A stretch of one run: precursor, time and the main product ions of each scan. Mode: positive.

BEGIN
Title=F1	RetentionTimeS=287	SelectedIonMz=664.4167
622.020, 100.0
413.837, 14.7
485.805, 14.2
219.150, 13.5
232.970, 13.3
249.171, 12.8
177.117, 12.5
281.912, 12.5
544.828, 12.3
269.000, 12.0
END

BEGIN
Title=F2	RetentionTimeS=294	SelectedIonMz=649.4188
622.027, 100.0
177.116, 11.4
133.085, 10.9
540.011, 10.7
393.969, 9.8
334.916, 9.6
623.023, 9.3
191.138, 7.3
185.116, 7.0
471.829, 6.8
END

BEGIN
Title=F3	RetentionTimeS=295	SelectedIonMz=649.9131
622.027, 100.0
623.031, 15.3
622.107, 11.3
133.088, 10.2
147.101, 10.2
162.113, 8.2
103.075, 6.7
406.243, 6.7
177.109, 6.5
263.131, 6.1
END

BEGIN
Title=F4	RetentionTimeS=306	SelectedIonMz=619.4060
540.009, 100.0
477.988, 45.5
558.014, 30.3
393.972, 25.6
413.978, 18.1
455.988, 17.4
475.997, 17.1
541.010, 15.3
331.956, 11.0
415.973, 9.2
END

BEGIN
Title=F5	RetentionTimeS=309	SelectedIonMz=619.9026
540.006, 100.0
558.018, 58.3
477.990, 41.7
455.987, 41.2
393.970, 39.2
559.019, 23.5
475.993, 22.7
415.974, 21.6
351.963, 21.5
413.973, 14.5
END

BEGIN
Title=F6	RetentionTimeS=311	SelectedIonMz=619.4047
540.004, 100.0
477.994, 33.2
558.011, 24.1
393.970, 19.4
475.991, 18.8
413.978, 15.7
455.984, 15.1
331.954, 13.2
541.008, 10.2
415.975, 10.0
END

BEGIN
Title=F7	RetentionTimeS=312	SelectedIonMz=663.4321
622.031, 100.0
147.102, 18.7
187.004, 10.9
411.257, 9.9
304.976, 9.7
506.851, 9.7
173.126, 9.3
344.991, 9.3
375.194, 9.3
453.070, 9.3
END

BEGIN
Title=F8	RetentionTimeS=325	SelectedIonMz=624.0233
622.029, 100.0
540.004, 15.0
558.015, 5.5
477.986, 5.3
475.992, 4.4
541.013, 4.2
413.979, 3.2
415.970, 3.1
END

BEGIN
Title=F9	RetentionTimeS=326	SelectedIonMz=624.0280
622.029, 100.0
540.006, 17.3
477.990, 6.1
558.011, 6.0
475.994, 4.7
393.970, 4.6
624.033, 3.7
455.986, 3.5
END

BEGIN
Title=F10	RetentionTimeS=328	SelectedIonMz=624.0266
622.029, 100.0
540.005, 12.8
477.990, 5.2
558.016, 5.1
455.991, 4.7
475.995, 3.1
END

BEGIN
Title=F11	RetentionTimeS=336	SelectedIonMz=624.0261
622.028, 100.0
540.006, 12.1
558.018, 3.8
END

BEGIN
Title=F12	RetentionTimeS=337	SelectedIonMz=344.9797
240.233, 100.0
241.236, 27.6
183.174, 15.2
242.236, 8.7
219.186, 5.0
123.112, 4.9
173.131, 4.7
263.896, 4.7
104.988, 4.5
200.856, 4.2
END

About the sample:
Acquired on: impact
Method: injection 20 uL
Material: sea surface water
Extract: C18 solid-phase filter
Data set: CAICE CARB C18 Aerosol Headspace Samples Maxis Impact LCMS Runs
